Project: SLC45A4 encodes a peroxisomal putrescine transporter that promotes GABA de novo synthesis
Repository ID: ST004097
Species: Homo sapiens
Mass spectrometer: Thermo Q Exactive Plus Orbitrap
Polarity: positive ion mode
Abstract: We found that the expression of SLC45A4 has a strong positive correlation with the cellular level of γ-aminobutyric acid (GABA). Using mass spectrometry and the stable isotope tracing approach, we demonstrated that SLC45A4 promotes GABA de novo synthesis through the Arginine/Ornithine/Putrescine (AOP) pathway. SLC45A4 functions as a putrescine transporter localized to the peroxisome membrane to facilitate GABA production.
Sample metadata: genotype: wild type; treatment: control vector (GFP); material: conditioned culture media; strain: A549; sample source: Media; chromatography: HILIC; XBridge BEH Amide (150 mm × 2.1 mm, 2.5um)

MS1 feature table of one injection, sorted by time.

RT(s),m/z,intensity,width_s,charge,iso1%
860,414.270,3.9e4,14,-,-
860,151.087,3.7e4,11,-,-
861,206.129,4.0e4,60,-,-
861,135.102,4.0e4,64,-,-
862,370.244,4.1e4,31,-,-
862,163.983,3.9e4,62,-,-
863,200.023,3.7e4,9,-,-
863,252.189,4.4e4,67,-,-
863,272.258,3.8e4,14,-,-
864,197.968,5.6e4,92,-,-
864,262.907,4.8e4,10,-,-
864,179.128,3.7e4,5,-,-
864,177.038,3.9e4,16,-,-
865,157.050,3.8e4,5,-,-
865,207.123,4.1e4,26,-,-
865,220.044,3.7e4,12,-,-
866,328.145,3.7e4,6,-,-
868,128.107,3.8e4,22,-,-
869,414.270,4.3e4,6,-,-
869,197.128,4.1e4,18,-,-
869,371.252,3.7e4,4,-,-
870,181.134,4.1e4,89,-,-
870,200.989,3.8e4,59,-,-
871,399.178,5.5e4,124,-,-
871,393.298,4.9e4,88,-,-
871,262.907,4.0e4,22,-,-
873,503.330,4.2e4,7,-,-
874,155.107,4.1e4,9,-,-
874,178.134,4.4e4,83,-,-
874,245.099,3.8e4,13,-,-
874,564.359,4.2e4,26,-,-
876,222.170,3.7e4,5,-,-
877,157.170,3.8e4,22,-,-
877,111.081,3.8e4,9,-,-
877,392.287,4.1e4,54,-,-
877,266.160,3.8e4,10,-,-
879,244.227,4.9e4,50,-,-
879,335.181,4.0e4,13,-,-
879,205.107,4.3e4,25,-,-
879,210.113,4.0e4,26,-,-
880,197.128,4.3e4,5,-,-
881,150.113,3.7e4,6,-,-
882,142.086,3.9e4,19,-,-
883,256.263,4.2e4,37,-,-
885,203.934,4.7e4,63,-,-
885,185.117,3.8e4,8,-,-
886,178.986,3.8e4,23,-,-
887,154.123,4.0e4,23,-,-
888,128.107,3.8e4,7,-,-
889,194.147,4.6e4,118,-,-
889,301.056,3.9e4,19,-,-
890,126.066,3.9e4,43,-,-
890,240.884,3.9e4,9,-,-
891,150.076,4.1e4,16,-,-
893,240.884,3.9e4,1,-,-
896,160.062,4.5e4,59,-,-
897,153.103,4.1e4,43,-,-
897,198.185,3.7e4,26,-,-
897,371.252,4.0e4,3,-,-
897,259.115,3.9e4,20,-,-
898,105.043,4.1e4,13,-,-
899,154.123,3.8e4,8,-,-
899,503.330,4.4e4,6,-,-
899,258.103,3.8e4,3,-,-
900,115.095,4.0e4,49,-,-
901,225.110,3.9e4,18,-,-
901,233.099,5.4e4,91,-,-
901,420.279,4.9e4,75,-,-
903,154.123,3.8e4,5,-,-
903,172.058,4.8e4,120,-,-
903,151.087,4.3e4,3,-,-
903,302.196,3.7e4,8,-,-
903,157.050,3.7e4,18,-,-
904,150.113,3.8e4,11,-,-
906,366.139,3.9e4,11,-,-
906,183.113,3.7e4,6,-,-
908,105.043,4.1e4,22,-,-
909,197.128,3.8e4,45,-,-
909,117.066,3.9e4,53,-,-
911,183.076,3.8e4,5,-,-
911,130.050,3.7e4,13,-,-
911,155.107,3.7e4,11,-,-
912,182.139,4.1e4,40,-,-
912,429.275,3.7e4,3,-,-
914,240.884,4.0e4,9,-,-
915,197.090,6.7e4,126,-,-
917,220.044,3.8e4,25,-,-
918,95.086,4.0e4,5,-,-
918,302.196,4.0e4,10,-,-
919,184.889,5.9e4,105,-,-
919,205.033,4.5e4,75,-,-
920,259.115,4.1e4,17,-,-
921,139.135,3.7e4,21,-,-
922,219.110,6.8e4,96,-,-
922,606.369,5.5e4,34,-,-
922,177.038,4.6e4,67,-,-
922,224.186,4.3e4,85,-,-
923,178.123,1.7e5,149,1,19
923,206.129,4.4e4,18,-,-
923,584.356,4.1e4,10,-,-
924,224.121,4.1e4,7,-,-
924,335.181,4.4e4,49,-,-
924,495.314,3.9e4,3,-,-
925,110.072,3.7e4,13,-,-
925,650.396,4.8e4,22,-,-
925,280.175,4.4e4,16,-,-
926,724.468,4.4e4,5,-,-
926,399.249,3.8e4,12,-,-
926,150.076,4.0e4,10,-,-
927,117.066,4.4e4,6,-,-
927,437.792,3.9e4,2,-,-
928,562.343,6.9e4,34,-,-
929,186.995,6.3e4,90,-,-
929,115.123,3.8e4,13,-,-
929,474.291,7.4e4,149,-,-
929,564.359,4.8e4,58,-,-
929,344.207,4.1e4,14,-,-
929,222.170,4.0e4,25,-,-
929,395.239,3.9e4,3,-,-
930,168.946,3.8e4,29,-,-
930,98.072,3.7e4,8,-,-
931,281.048,8.8e4,17,-,-
931,298.150,7.2e4,143,-,-
931,407.262,4.4e4,10,-,-
931,363.213,4.4e4,12,-,-
931,158.081,4.2e4,9,-,-
932,281.159,4.7e4,6,-,-
932,95.086,4.5e4,11,-,-
932,342.176,5.0e4,22,-,-
932,182.139,3.9e4,8,-,-
932,356.192,3.9e4,2,-,-
932,280.954,3.8e4,4,-,-
932,342.212,7.3e4,179,-,-
932,212.128,4.2e4,2,-,-
932,285.174,4.1e4,11,-,-
932,218.139,3.8e4,7,-,-
933,265.177,5.7e4,112,-,-
933,473.301,4.8e4,15,-,-
933,223.046,4.3e4,10,-,-
934,415.779,4.5e4,8,-,-
934,262.982,5.3e4,25,-,-
934,241.050,6.4e4,18,-,-
934,368.254,5.3e4,23,-,-
934,433.284,4.1e4,13,-,-
935,104.993,1.7e5,366,-,-
935,225.072,1.3e5,19,-,-
935,144.928,8.3e4,96,-,-
935,175.001,5.9e4,26,-,-
935,257.933,4.9e4,15,-,-
935,302.244,4.0e4,4,-,-
935,211.095,3.8e4,8,-,-
935,134.118,5.4e4,75,-,-
935,407.262,4.1e4,7,-,-
935,171.113,3.9e4,15,-,-
936,183.062,7.3e4,25,-,-
936,504.302,4.0e4,21,-,-
936,139.011,3.9e4,7,-,-
936,167.049,1.3e5,22,-,-
936,247.004,1.3e5,22,-,-
936,104.107,1.2e5,144,-,-
936,451.288,5.4e4,25,-,-
936,233.099,4.5e4,13,-,-
936,224.121,4.1e4,4,-,-
936,98.072,3.8e4,4,-,-
937,231.084,6.3e4,84,-,-
937,252.171,9.4e4,33,-,-
937,724.468,4.1e4,11,-,-
937,255.120,4.1e4,9,-,-
937,94.066,4.0e4,13,-,-
937,365.106,4.0e4,13,-,-
937,72.082,3.8e4,7,-,-
937,372.223,1.5e5,155,-,-
937,503.330,5.9e4,24,-,-
937,261.131,4.0e4,13,-,-
937,414.270,3.9e4,6,-,-
937,207.123,3.8e4,22,-,-
938,150.179,1.6e5,12,-,-
938,253.128,1.4e5,77,-,-
938,140.002,1.2e5,18,-,-
938,206.027,1.0e5,24,-,-
938,166.052,9.7e4,22,-,-
938,112.112,9.3e4,34,-,-
938,460.276,7.6e4,54,-,-
938,222.005,7.3e4,26,-,-
938,145.097,6.5e4,340,-,-
938,124.024,5.3e4,17,-,-
938,335.181,4.3e4,8,-,-
938,284.134,4.3e4,16,-,-
938,158.165,7.0e4,25,-,-
938,329.007,4.6e4,11,-,-
938,150.113,4.4e4,16,-,-
939,184.046,1.4e5,18,-,-
939,203.223,7.0e4,11,-,-
939,119.082,5.5e4,28,-,-
939,206.078,5.5e4,56,-,-
939,240.108,5.4e4,40,-,-
939,157.170,4.8e4,52,-,-
939,147.162,3.8e4,7,-,-
939,200.023,1.0e5,20,-,-
939,153.206,5.4e4,10,-,-
939,386.202,3.9e4,14,-,-
939,151.197,1.8e5,12,-,-
939,416.249,1.1e5,50,-,-
939,187.144,4.0e4,10,-,-
939,166.054,3.9e4,14,-,-
940,685.282,9.4e4,12,-,-
940,402.233,8.9e4,48,-,-
940,459.304,8.6e4,158,-,-
940,200.989,5.4e4,37,-,-
940,173.129,5.0e4,129,-,-
940,184.097,4.0e4,15,-,-
940,121.040,8.1e4,121,-,-
940,156.948,6.3e4,35,-,-
940,120.102,5.1e4,249,-,-
940,128.107,4.3e4,48,-,-
940,259.115,4.0e4,12,-,-
940,90.092,1.4e5,395,-,-
940,87.067,5.6e4,119,-,-
941,113.054,3.9e4,7,-,-
941,175.119,7.8e4,58,-,-
942,358.207,1.5e5,54,-,-
942,420.279,5.4e4,27,-,-
942,241.105,5.1e4,33,-,-
942,446.260,4.9e4,25,-,-
942,243.983,4.8e4,17,-,-
942,168.066,4.3e4,21,-,-
942,127.050,3.9e4,4,-,-
942,113.108,1.7e5,65,-,-
942,188.092,6.4e4,158,-,-
942,429.275,5.5e4,27,-,-
942,203.053,5.1e4,10,-,-
942,142.134,4.7e4,16,-,-
942,344.147,4.4e4,8,-,-
942,147.113,6.9e4,118,-,-
942,117.066,5.4e4,144,-,-
943,236.149,4.1e4,13,-,-
943,208.118,6.4e4,375,-,-
943,131.082,5.5e4,105,-,-
943,76.076,5.1e4,39,-,-
943,227.089,4.7e4,21,-,-
943,134.056,4.6e4,5,-,-
943,245.099,4.5e4,20,-,-
944,235.118,1.6e5,144,-,-
944,192.123,8.1e4,365,-,-
944,244.166,6.8e4,37,-,-
944,220.118,5.8e4,635,-,-
944,96.056,5.6e4,276,-,-
944,139.135,5.3e4,32,-,-
944,216.123,4.7e4,78,-,-
944,224.121,3.9e4,9,-,-
944,267.144,7.0e4,159,-,-
944,180.095,6.3e4,456,-,-
944,191.091,5.5e4,437,-,-
944,211.096,5.4e4,6,-,-
944,205.107,5.2e4,106,-,-
944,126.066,4.9e4,30,-,-
944,206.129,4.3e4,18,-,-
944,207.123,4.1e4,9,-,-
944,165.076,1.4e5,140,-,-
944,164.092,9.2e4,148,-,-
944,204.123,6.0e4,150,-,-
944,191.103,4.6e4,7,-,-
944,171.113,4.5e4,13,-,-
944,103.051,4.5e4,5,-,-
944,437.792,4.0e4,4,-,-
944,194.139,3.8e4,2,-,-
945,254.123,1.2e5,599,-,-
945,262.907,1.1e5,56,-,-
945,152.071,1.0e5,337,-,-
945,237.133,6.7e4,172,-,-
945,266.123,5.4e4,97,-,-
945,183.113,4.8e4,31,-,-
945,281.159,4.7e4,22,-,-
945,259.129,4.0e4,12,-,-
945,333.152,4.0e4,2,-,-
945,724.469,3.7e4,3,-,-
945,234.170,1.3e5,31,-,-
945,161.081,1.1e5,379,-,-
945,298.186,1.0e5,616,-,-
945,99.045,8.1e4,160,-,-
945,113.035,8.0e4,119,-,-
945,132.077,7.6e4,134,-,-
945,213.153,6.2e4,610,-,-
945,222.113,5.9e4,382,-,-
945,142.086,5.8e4,168,-,-
945,212.128,5.5e4,1,-,-
945,503.330,5.4e4,30,-,-
945,184.097,4.9e4,82,-,-
945,226.165,4.9e4,91,-,-
945,161.092,4.6e4,12,-,-
945,399.249,3.8e4,7,-,-
945,166.086,1.3e5,187,-,-
945,103.039,6.8e4,150,-,-
945,473.301,4.6e4,4,-,-
945,158.067,4.1e4,17,-,-
945,224.018,3.9e4,7,-,-
946,147.065,6.6e4,150,-,-
946,112.040,5.3e4,95,-,-
946,160.097,6.6e4,154,-,-
946,268.175,5.3e4,169,-,-
947,143.056,1.0e5,39,-,-
947,365.105,5.7e4,22,-,-
947,182.081,5.3e4,74,-,-
947,114.055,4.8e4,105,-,-
947,386.238,6.9e4,167,-,-
947,184.073,6.0e4,13,-,-
947,146.092,5.0e4,34,-,-
947,126.055,4.2e4,4,-,-
947,194.147,4.2e4,38,-,-
947,246.170,4.0e4,6,-,-
947,163.097,3.9e4,4,-,-
947,224.186,3.8e4,8,-,-
947,174.113,1.2e5,171,-,-
947,138.055,8.6e4,343,-,-
947,199.046,6.9e4,92,-,-
947,162.112,5.3e4,42,-,-
947,173.080,4.6e4,12,-,-
947,189.123,4.5e4,20,-,-
947,606.369,4.4e4,10,-,-
947,182.139,4.4e4,20,-,-
947,198.062,4.1e4,6,-,-
947,173.092,3.8e4,7,-,-
948,141.113,1.1e5,248,-,-
948,178.072,4.4e4,4,-,-
948,146.081,1.1e5,147,-,-
948,169.122,4.0e4,5,-,-
948,158.056,5.5e4,70,-,-
948,222.170,4.4e4,12,-,-
949,240.925,7.3e4,48,-,-
949,216.159,3.8e4,4,-,-
949,86.061,1.6e5,162,-,-
949,141.041,1.1e5,31,-,-
949,114.067,5.8e4,154,-,-
949,153.102,3.9e4,4,-,-
950,190.107,4.4e4,41,-,-
950,205.143,6.6e4,363,-,-
950,158.081,5.9e4,109,-,-
950,237.164,4.3e4,11,-,-
950,203.053,4.3e4,2,-,-
950,433.284,3.9e4,3,-,-
950,305.159,1.4e5,122,-,-
950,249.073,9.0e4,75,-,-
950,202.144,6.9e4,354,-,-
950,280.175,5.4e4,62,-,-
951,147.076,1.5e5,74,-,-
951,242.175,1.2e5,223,-,-
951,222.062,1.0e5,26,-,-
951,176.103,8.8e4,30,-,-
951,180.087,7.6e4,94,-,-
951,207.086,5.0e4,150,-,-
951,143.082,4.7e4,88,-,-
951,206.102,4.5e4,15,-,-
951,302.269,4.1e4,6,-,-
951,94.066,4.0e4,3,-,-
951,392.287,3.9e4,2,-,-
951,176.092,5.2e4,78,-,-
951,117.030,4.9e4,35,-,-
951,446.260,4.1e4,13,-,-
951,214.180,3.9e4,4,-,-
951,98.072,3.7e4,12,-,-
951,214.983,3.7e4,4,-,-
952,120.066,1.2e5,80,-,-
952,123.117,4.3e4,2,-,-
952,159.076,7.0e4,76,-,-
953,145.061,8.0e4,81,-,-
953,139.988,4.6e4,10,-,-
953,224.121,4.1e4,4,-,-
953,327.201,4.0e4,6,-,-
953,211.133,4.2e4,16,-,-
953,322.186,1.6e5,131,-,-
953,130.050,1.0e5,91,-,-
953,344.207,6.7e4,115,-,-
953,132.066,6.6e4,115,-,-
953,150.113,4.2e4,11,-,-
953,185.081,4.1e4,3,-,-
953,724.469,3.9e4,3,-,-
954,106.050,8.4e4,66,-,-
954,227.128,8.2e4,154,-,-
954,262.165,5.7e4,145,-,-
954,119.082,4.1e4,9,-,-
954,113.054,4.0e4,10,-,-
954,216.159,4.0e4,5,-,-
954,336.202,5.2e4,42,-,-
954,213.160,3.9e4,8,-,-
954,228.150,3.8e4,3,-,-
954,121.101,3.7e4,5,-,-
954,173.081,4.0e4,4,-,-
956,133.061,4.6e4,16,-,-
956,183.113,4.2e4,4,-,-
956,167.118,4.2e4,10,-,-
957,300.892,1.0e5,93,-,-
957,246.170,4.0e4,2,-,-
957,110.072,5.8e4,92,-,-
957,224.186,3.8e4,8,-,-
957,84.045,5.0e4,75,-,-
958,213.148,3.7e4,6,-,-
958,169.086,7.5e4,143,-,-
958,451.288,4.1e4,8,-,-
958,124.040,4.1e4,18,-,-
959,206.129,4.3e4,11,-,-
